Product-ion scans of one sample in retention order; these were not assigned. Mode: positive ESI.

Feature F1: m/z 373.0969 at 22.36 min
ion at 219.2173, 37
ion at 251.3124, 41
ion at 283.2873, 182
ion at 284.3502, 40
ion at 315.1917, 38
ion at 337.3486, 34
ion at 354.4352, 54
ion at 355.3255, 170
ion at 356.3763, 77
ion at 357.1068, 999

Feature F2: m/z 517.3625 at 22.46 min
ion at 415.4165, 126
ion at 456.1743, 230
ion at 457.3339, 371
ion at 458.5125, 245
ion at 459.3874, 128
ion at 471.4844, 185
ion at 474.4337, 135
ion at 481.5529, 105
ion at 499.4273, 999
ion at 500.4178, 225

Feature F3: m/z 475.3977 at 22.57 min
ion at 209.0635, 47
ion at 321.2493, 270
ion at 363.2764, 999
ion at 364.2486, 71
ion at 376.3140, 55
ion at 403.3503, 73
ion at 419.2273, 58
ion at 457.4196, 41
ion at 460.3617, 202
ion at 461.4239, 33

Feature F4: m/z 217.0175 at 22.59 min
ion at 111.0814, 140
ion at 155.0644, 590
ion at 157.0228, 999
ion at 158.0055, 207
ion at 161.1492, 154
ion at 173.0744, 458
ion at 175.1260, 147
ion at 175.9949, 279
ion at 189.1701, 168
ion at 199.1441, 537

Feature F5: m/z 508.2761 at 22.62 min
ion at 104.1069, 999
ion at 124.9998, 63
ion at 167.9798, 286
ion at 184.0733, 281
ion at 447.2248, 750
ion at 465.2351, 35
ion at 508.2770, 311

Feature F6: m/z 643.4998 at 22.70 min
ion at 378.2642, 204
ion at 445.3426, 165
ion at 460.4020, 113
ion at 475.3338, 231
ion at 490.4453, 371
ion at 501.4839, 91
ion at 531.3859, 999
ion at 557.4709, 875
ion at 587.4749, 227
ion at 613.5667, 291

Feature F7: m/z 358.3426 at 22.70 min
ion at 123.0024, 224
ion at 150.0746, 220
ion at 169.8887, 271
ion at 202.0013, 299
ion at 229.0936, 238
ion at 280.1330, 743
ion at 298.3098, 311
ion at 340.3569, 999
ion at 341.2482, 309
ion at 342.2137, 258

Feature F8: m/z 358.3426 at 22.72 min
ion at 269.1254, 151
ion at 282.2643, 103
ion at 284.2578, 106
ion at 298.2867, 260
ion at 302.2550, 144
ion at 312.3495, 114
ion at 322.0524, 105
ion at 339.3073, 114
ion at 340.3552, 999
ion at 341.2776, 436

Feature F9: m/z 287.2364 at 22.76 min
ion at 109.0630, 105
ion at 135.0788, 322
ion at 149.0436, 127
ion at 161.0834, 114
ion at 165.1999, 100
ion at 177.2116, 191
ion at 203.1534, 116
ion at 217.1650, 113
ion at 231.2267, 228
ion at 269.2887, 999

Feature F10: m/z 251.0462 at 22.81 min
ion at 123.0009, 238
ion at 148.9601, 145
ion at 151.1199, 126
ion at 163.1433, 142
ion at 175.0567, 208
ion at 191.0994, 158
ion at 193.1818, 121
ion at 207.1620, 111
ion at 215.1438, 127
ion at 233.1307, 999

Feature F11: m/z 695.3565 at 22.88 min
ion at 184.0954, 417
ion at 391.2551, 208
ion at 487.0229, 287
ion at 592.6464, 184
ion at 610.3356, 424
ion at 635.3829, 739
ion at 639.5576, 236
ion at 676.6880, 183
ion at 677.6951, 999
ion at 678.6188, 331

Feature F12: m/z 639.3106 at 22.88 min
ion at 393.0865, 39
ion at 394.0898, 80
ion at 395.0914, 66
ion at 526.1837, 134
ion at 527.1859, 293
ion at 582.2458, 210
ion at 583.2483, 999
ion at 639.3118, 135

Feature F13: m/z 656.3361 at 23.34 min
ion at 223.1874, 88
ion at 515.4033, 86
ion at 571.3845, 212
ion at 597.6752, 177
ion at 598.6335, 233
ion at 611.5640, 164
ion at 612.7723, 96
ion at 623.3620, 101
ion at 638.5242, 724
ion at 639.4688, 999

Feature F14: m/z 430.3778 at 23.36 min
ion at 268.2547, 104
ion at 311.3338, 69
ion at 318.8877, 84
ion at 320.9149, 124
ion at 342.1346, 138
ion at 343.1303, 55
ion at 369.3369, 163
ion at 370.3302, 999
ion at 371.3346, 562
ion at 412.3635, 54

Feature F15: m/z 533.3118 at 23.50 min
ion at 445.4991, 103
ion at 451.1670, 203
ion at 473.4917, 178
ion at 475.4683, 135
ion at 489.3841, 142
ion at 497.4432, 206
ion at 515.4018, 999
ion at 516.4949, 507
ion at 524.9145, 278
ion at 525.6056, 108

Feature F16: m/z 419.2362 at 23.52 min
ion at 116.9655, 442
ion at 167.0981, 31
ion at 181.0212, 33
ion at 193.0671, 179
ion at 219.0582, 83
ion at 221.0653, 560
ion at 297.1335, 999
ion at 345.1644, 42
ion at 363.1417, 176
ion at 401.2519, 275

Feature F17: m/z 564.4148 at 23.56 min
ion at 480.4268, 999
ion at 481.4318, 169
ion at 508.3997, 436
ion at 509.4561, 65
ion at 546.4292, 72
ion at 547.4236, 74

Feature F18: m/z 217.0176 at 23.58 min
ion at 115.0742, 83
ion at 155.0368, 636
ion at 157.0100, 999
ion at 158.0457, 82
ion at 159.1264, 92
ion at 161.1900, 78
ion at 173.0485, 491
ion at 175.1403, 196
ion at 176.0186, 309
ion at 199.1192, 480

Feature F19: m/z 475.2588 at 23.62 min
ion at 363.2053, 132
ion at 376.2376, 183
ion at 401.1932, 42
ion at 405.2626, 55
ion at 417.2510, 33
ion at 419.2162, 999
ion at 431.3860, 57
ion at 432.4128, 47
ion at 456.3493, 38
ion at 457.3976, 185

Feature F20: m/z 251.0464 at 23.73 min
ion at 121.0467, 73
ion at 123.0091, 171
ion at 135.1154, 86
ion at 149.0542, 76
ion at 175.0489, 128
ion at 191.1684, 63
ion at 205.1755, 60
ion at 209.0696, 76
ion at 215.1518, 80
ion at 233.1754, 999

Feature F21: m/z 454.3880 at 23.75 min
ion at 255.2545, 208
ion at 269.1414, 248
ion at 283.1667, 254
ion at 293.3333, 301
ion at 297.2209, 271
ion at 311.2257, 355
ion at 325.2521, 282
ion at 395.3342, 999
ion at 436.4131, 674
ion at 437.4426, 345

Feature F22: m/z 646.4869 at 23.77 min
ion at 429.4272, 32
ion at 475.5356, 150
ion at 492.4355, 112
ion at 534.4181, 999
ion at 535.3998, 48
ion at 541.5872, 146
ion at 574.4970, 42
ion at 599.5617, 280
ion at 631.5471, 285

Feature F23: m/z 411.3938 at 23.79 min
ion at 216.9935, 999
ion at 299.2271, 91
ion at 349.1861, 56
ion at 351.3669, 102
ion at 353.3109, 52
ion at 355.3629, 49
ion at 369.2628, 63
ion at 375.3725, 82
ion at 393.3385, 524
ion at 394.3042, 165

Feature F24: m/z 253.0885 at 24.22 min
ion at 59.0060, 291
ion at 138.1013, 106
ion at 179.1161, 105
ion at 192.9626, 230
ion at 195.0040, 632
ion at 196.1888, 161
ion at 207.2487, 117
ion at 211.0071, 441
ion at 235.2067, 999
ion at 236.2582, 135

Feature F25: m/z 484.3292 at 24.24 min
ion at 341.3191, 58
ion at 342.3692, 57
ion at 343.3309, 221
ion at 423.4644, 31
ion at 464.4825, 35
ion at 465.5014, 38
ion at 466.3798, 999
ion at 467.3516, 55

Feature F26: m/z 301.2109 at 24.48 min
ion at 175.1552, 134
ion at 217.1468, 190
ion at 231.2487, 154
ion at 240.2877, 315
ion at 259.2140, 126
ion at 270.2727, 676
ion at 271.3011, 311
ion at 282.3458, 200
ion at 283.2224, 999
ion at 284.2428, 160

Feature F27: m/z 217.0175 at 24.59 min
ion at 95.0468, 106
ion at 115.1132, 114
ion at 129.0694, 140
ion at 155.0964, 570
ion at 157.0128, 999
ion at 157.8806, 93
ion at 173.1142, 419
ion at 175.0845, 215
ion at 175.9620, 148
ion at 199.0916, 615

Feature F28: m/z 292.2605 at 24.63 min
ion at 131.0553, 294
ion at 150.0354, 273
ion at 152.0886, 277
ion at 164.0922, 209
ion at 208.1466, 346
ion at 232.0464, 278
ion at 250.0417, 234
ion at 273.1697, 270
ion at 274.1238, 999
ion at 275.1460, 555

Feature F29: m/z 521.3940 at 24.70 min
ion at 283.2746, 581
ion at 389.3290, 83
ion at 405.3152, 59
ion at 447.5490, 109
ion at 459.4920, 88
ion at 461.3952, 438
ion at 462.3240, 71
ion at 463.3723, 172
ion at 503.4337, 999
ion at 504.5024, 345

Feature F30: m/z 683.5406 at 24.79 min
ion at 301.1654, 712
ion at 427.1353, 380
ion at 429.0768, 999
ion at 598.3969, 266
ion at 599.3392, 216
ion at 623.4338, 293
ion at 625.6085, 419
ion at 647.5164, 509
ion at 665.4964, 707
ion at 666.3891, 420

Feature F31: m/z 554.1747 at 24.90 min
ion at 369.3546, 61
ion at 371.0784, 75
ion at 491.5881, 45
ion at 492.3040, 52
ion at 493.5536, 48
ion at 496.3326, 84
ion at 519.4226, 57
ion at 535.4783, 112
ion at 536.4026, 544
ion at 537.4518, 999

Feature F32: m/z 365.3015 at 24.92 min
ion at 97.0345, 290
ion at 122.9482, 110
ion at 277.1997, 100
ion at 299.3311, 62
ion at 307.2064, 137
ion at 309.3010, 107
ion at 319.2978, 71
ion at 329.3260, 130
ion at 347.2571, 999
ion at 348.3204, 128

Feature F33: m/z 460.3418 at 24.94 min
ion at 313.3192, 38
ion at 375.2187, 77
ion at 387.2630, 850
ion at 401.2811, 52
ion at 402.3259, 55
ion at 403.2867, 42
ion at 404.2670, 50
ion at 425.2540, 43
ion at 442.4400, 212
ion at 443.3218, 999

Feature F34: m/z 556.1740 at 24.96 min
ion at 311.2996, 95
ion at 373.1698, 68
ion at 471.2252, 80
ion at 495.5697, 84
ion at 496.4763, 111
ion at 498.4514, 112
ion at 537.4509, 207
ion at 538.4544, 999
ion at 539.4200, 553
ion at 547.3275, 175

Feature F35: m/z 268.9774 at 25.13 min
ion at 123.0706, 58
ion at 137.0367, 78
ion at 185.1325, 78
ion at 186.9500, 230
ion at 199.1572, 70
ion at 209.1892, 105
ion at 223.2431, 65
ion at 233.1772, 363
ion at 250.2380, 61
ion at 251.1731, 999

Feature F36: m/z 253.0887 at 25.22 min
ion at 59.0346, 187
ion at 138.1373, 86
ion at 192.9754, 368
ion at 195.0531, 572
ion at 196.2019, 272
ion at 207.2206, 149
ion at 210.9387, 556
ion at 217.1524, 177
ion at 235.1114, 999
ion at 236.2161, 156

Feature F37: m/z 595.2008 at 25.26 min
ion at 184.0461, 161
ion at 510.5829, 188
ion at 519.4396, 204
ion at 534.7209, 205
ion at 535.7408, 191
ion at 537.4598, 261
ion at 551.2201, 249
ion at 559.3967, 167
ion at 576.6005, 319
ion at 577.5004, 999

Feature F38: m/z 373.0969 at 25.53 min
ion at 94.9551, 68
ion at 109.1023, 57
ion at 268.2387, 123
ion at 283.1429, 107
ion at 326.3125, 134
ion at 337.2045, 64
ion at 354.3436, 92
ion at 355.2737, 770
ion at 356.2702, 220
ion at 357.0960, 999

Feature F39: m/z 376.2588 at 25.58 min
ion at 293.2075, 435
ion at 302.1509, 160
ion at 316.2922, 174
ion at 317.1457, 198
ion at 318.1752, 199
ion at 327.3802, 999
ion at 331.3697, 124
ion at 357.4264, 496
ion at 358.3169, 837
ion at 359.3003, 439

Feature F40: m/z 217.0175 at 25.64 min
ion at 111.0777, 86
ion at 155.1114, 284
ion at 157.0570, 999
ion at 158.1110, 243
ion at 161.1554, 51
ion at 173.0343, 914
ion at 175.1422, 166
ion at 175.9777, 370
ion at 189.2073, 51
ion at 199.1773, 641

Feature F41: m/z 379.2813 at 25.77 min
ion at 149.0751, 69
ion at 151.1313, 54
ion at 181.0592, 70
ion at 319.2017, 181
ion at 323.2146, 119
ion at 333.2629, 65
ion at 343.3163, 128
ion at 351.3484, 52
ion at 361.2827, 999
ion at 361.9639, 77

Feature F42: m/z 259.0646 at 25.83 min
ion at 114.9136, 158
ion at 156.9610, 148
ion at 175.1131, 71
ion at 175.9359, 54
ion at 189.1274, 92
ion at 203.1431, 65
ion at 217.0178, 178
ion at 251.1253, 55
ion at 259.0668, 999

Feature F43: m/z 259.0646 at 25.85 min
ion at 135.0645, 154
ion at 149.0282, 191
ion at 175.1200, 187
ion at 177.1332, 116
ion at 199.0378, 444
ion at 201.2438, 215
ion at 203.2184, 120
ion at 217.1104, 594
ion at 241.2249, 999
ion at 242.2487, 485

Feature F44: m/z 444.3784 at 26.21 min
ion at 176.9652, 370
ion at 311.3042, 999
ion at 355.3514, 91
ion at 384.2225, 306
ion at 386.4417, 154
ion at 409.3835, 112
ion at 425.7663, 109
ion at 426.4229, 535
ion at 427.3867, 506
ion at 428.1065, 89

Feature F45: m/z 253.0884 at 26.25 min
ion at 169.0074, 91
ion at 177.1422, 94
ion at 192.9706, 392
ion at 194.9551, 990
ion at 196.1249, 256
ion at 206.9687, 94
ion at 210.9446, 677
ion at 217.0958, 183
ion at 235.1323, 999
ion at 236.2814, 127

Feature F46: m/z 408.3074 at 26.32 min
ion at 220.1175, 155
ion at 221.1339, 903
ion at 222.1274, 199
ion at 248.1872, 117
ion at 249.1343, 278
ion at 250.1396, 999
ion at 266.1541, 682
ion at 362.3331, 653
ion at 390.3380, 302
ion at 391.3748, 174

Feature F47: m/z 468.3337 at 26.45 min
ion at 294.3155, 560
ion at 295.3191, 491
ion at 296.3221, 999
ion at 312.3261, 178
ion at 313.3296, 157
ion at 314.3325, 403
ion at 393.2941, 57
ion at 394.2988, 133
ion at 450.3241, 231
ion at 468.3354, 185

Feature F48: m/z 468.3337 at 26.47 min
ion at 312.3513, 89
ion at 313.3471, 258
ion at 314.3587, 143
ion at 425.3539, 53
ion at 448.4747, 58
ion at 449.3949, 999
ion at 450.3470, 829

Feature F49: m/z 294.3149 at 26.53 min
ion at 95.0490, 83
ion at 196.2122, 99
ion at 221.1551, 111
ion at 234.1636, 108
ion at 237.1699, 86
ion at 248.1665, 463
ion at 249.1887, 156
ion at 252.2152, 137
ion at 276.2635, 999
ion at 277.2340, 680

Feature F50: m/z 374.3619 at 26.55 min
ion at 122.0463, 67
ion at 217.2200, 48
ion at 235.1675, 58
ion at 310.3617, 112
ion at 317.1397, 39
ion at 330.3708, 45
ion at 332.2387, 64
ion at 356.3209, 648
ion at 357.2923, 999
ion at 358.2044, 140

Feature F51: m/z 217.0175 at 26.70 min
ion at 111.0723, 105
ion at 114.9911, 101
ion at 155.0255, 401
ion at 157.1162, 999
ion at 158.0003, 110
ion at 161.0919, 154
ion at 173.0463, 447
ion at 175.1165, 140
ion at 175.9294, 172
ion at 199.1970, 500

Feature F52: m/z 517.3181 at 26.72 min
ion at 255.1527, 128
ion at 323.2209, 397
ion at 391.2469, 142
ion at 457.4472, 202
ion at 459.3185, 265
ion at 461.3898, 201
ion at 471.5592, 298
ion at 481.3089, 157
ion at 499.3428, 999
ion at 500.3958, 258

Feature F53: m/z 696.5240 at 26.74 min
ion at 171.0422, 441
ion at 227.1090, 999
ion at 359.4242, 31
ion at 611.2747, 45
ion at 678.4829, 70
ion at 679.4368, 193

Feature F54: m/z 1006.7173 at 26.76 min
ion at 273.2352, 297
ion at 277.2480, 999
ion at 291.2067, 735
ion at 295.1805, 740
ion at 351.2682, 347
ion at 515.3737, 308
ion at 627.5784, 447
ion at 641.5593, 596
ion at 645.6940, 397
ion at 659.6193, 485

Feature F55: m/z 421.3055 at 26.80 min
ion at 239.2162, 58
ion at 337.1863, 58
ion at 347.3707, 100
ion at 361.3256, 218
ion at 363.3754, 73
ion at 365.2862, 112
ion at 376.3519, 138
ion at 385.4637, 108
ion at 403.3985, 999
ion at 404.4120, 101

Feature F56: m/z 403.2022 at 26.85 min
ion at 291.0886, 57
ion at 343.2353, 31
ion at 347.1972, 999
ion at 384.4637, 103
ion at 385.3896, 146
ion at 386.4276, 31

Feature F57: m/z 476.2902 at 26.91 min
ion at 195.0571, 82
ion at 369.2110, 125
ion at 376.2780, 81
ion at 417.3147, 77
ion at 420.3299, 73
ion at 440.6858, 113
ion at 441.4641, 245
ion at 457.5559, 116
ion at 458.4549, 274
ion at 459.3205, 999

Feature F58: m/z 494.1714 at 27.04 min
ion at 338.3742, 83
ion at 339.3705, 329
ion at 406.4319, 31
ion at 412.1940, 36
ion at 434.4881, 56
ion at 451.3890, 80
ion at 474.8347, 79
ion at 475.4589, 999
ion at 476.4453, 868
ion at 477.4136, 84

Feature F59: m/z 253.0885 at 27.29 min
ion at 59.0784, 179
ion at 138.1747, 64
ion at 151.0256, 64
ion at 155.1553, 64
ion at 193.0868, 429
ion at 195.0539, 698
ion at 196.1228, 237
ion at 211.0374, 415
ion at 217.2750, 154
ion at 235.1784, 999

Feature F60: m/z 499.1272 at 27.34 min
ion at 104.9920, 27
ion at 128.9535, 90
ion at 163.9213, 25
ion at 206.9755, 42
ion at 315.2289, 40
ion at 338.0251, 64
ion at 366.0211, 88
ion at 390.6675, 25
ion at 443.2382, 60
ion at 499.1283, 999

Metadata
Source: Homo sapiens
Acquired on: LTQ Orbitrap Velos
Time: 0 hours
Treatment: icMERS-CoV infection
Material: Calu-3 2B4 cells
Method: lipidomics, positive mode
Title: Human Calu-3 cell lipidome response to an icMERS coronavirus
